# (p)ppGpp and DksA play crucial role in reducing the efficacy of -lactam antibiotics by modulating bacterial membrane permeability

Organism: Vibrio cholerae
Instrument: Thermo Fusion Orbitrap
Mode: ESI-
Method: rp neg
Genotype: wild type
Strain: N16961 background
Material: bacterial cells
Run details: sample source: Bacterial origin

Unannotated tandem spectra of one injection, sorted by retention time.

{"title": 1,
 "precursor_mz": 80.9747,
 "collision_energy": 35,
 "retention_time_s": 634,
 "masses": [50.455,59.169,67.246,76.165],
 "heights": [93,83,89,100]}

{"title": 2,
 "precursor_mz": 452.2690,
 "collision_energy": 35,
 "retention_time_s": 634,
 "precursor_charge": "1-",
 "masses": [78.959,112.985,214.048,248.960,253.217,254.221,255.223,452.269],
 "heights": [8,24,5,6,79,100,96,22]}

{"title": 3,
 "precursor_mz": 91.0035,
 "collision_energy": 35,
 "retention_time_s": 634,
 "masses": [60.729,82.191,85.158],
 "heights": [99,100,94]}

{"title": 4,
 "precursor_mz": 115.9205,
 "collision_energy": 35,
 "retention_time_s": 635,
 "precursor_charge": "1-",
 "masses": [51.495,54.673,55.607,62.683,64.400,73.252,92.419,99.926,115.920],
 "heights": [8,8,9,8,8,9,7,100,77]}

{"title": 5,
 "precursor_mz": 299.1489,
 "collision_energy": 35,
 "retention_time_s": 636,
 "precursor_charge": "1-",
 "masses": [119.049,119.850,156.985,183.012,184.015,185.008,185.016,186.016,239.899,269.037,290.975,299.146],
 "heights": [3,3,3,6,13,53,8,12,2,3,3,100]}

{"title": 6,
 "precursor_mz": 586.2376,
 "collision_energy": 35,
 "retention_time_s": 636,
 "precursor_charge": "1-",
 "masses": [61.988,114.023,139.160,149.970,149.978,149.992,150.007,189.823,206.871,253.217,256.876,296.035,304.982,402.978,445.755,450.263,518.250],
 "heights": [7,4,5,5,5,5,4,5,4,100,5,5,4,6,4,36,12]}

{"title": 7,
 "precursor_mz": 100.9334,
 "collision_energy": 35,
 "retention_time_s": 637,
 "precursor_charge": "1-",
 "masses": [58.369,61.054,61.460,61.507,62.791,65.781],
 "heights": [100,86,99,79,99,87]}

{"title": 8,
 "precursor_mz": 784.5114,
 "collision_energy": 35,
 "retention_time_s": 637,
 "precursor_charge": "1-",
 "masses": [140.011,253.217,255.233,281.248,283.264,311.168,716.523],
 "heights": [5,24,79,100,7,8,67]}

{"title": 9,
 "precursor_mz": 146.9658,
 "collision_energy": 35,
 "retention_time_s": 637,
 "masses": [61.988],
 "heights": [100]}

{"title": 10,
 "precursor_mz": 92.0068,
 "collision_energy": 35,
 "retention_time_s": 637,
 "masses": [53.450,60.554,77.434],
 "heights": [100,93,91]}

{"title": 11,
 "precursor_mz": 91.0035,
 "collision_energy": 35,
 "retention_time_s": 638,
 "masses": [52.348,58.013,58.256,63.793,66.724,69.933],
 "heights": [89,92,92,88,89,100]}

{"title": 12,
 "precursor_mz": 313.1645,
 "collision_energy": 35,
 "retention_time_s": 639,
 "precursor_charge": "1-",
 "masses": [183.012,184.015,185.008,185.017,186.016,313.165],
 "heights": [13,15,63,11,4,100]}
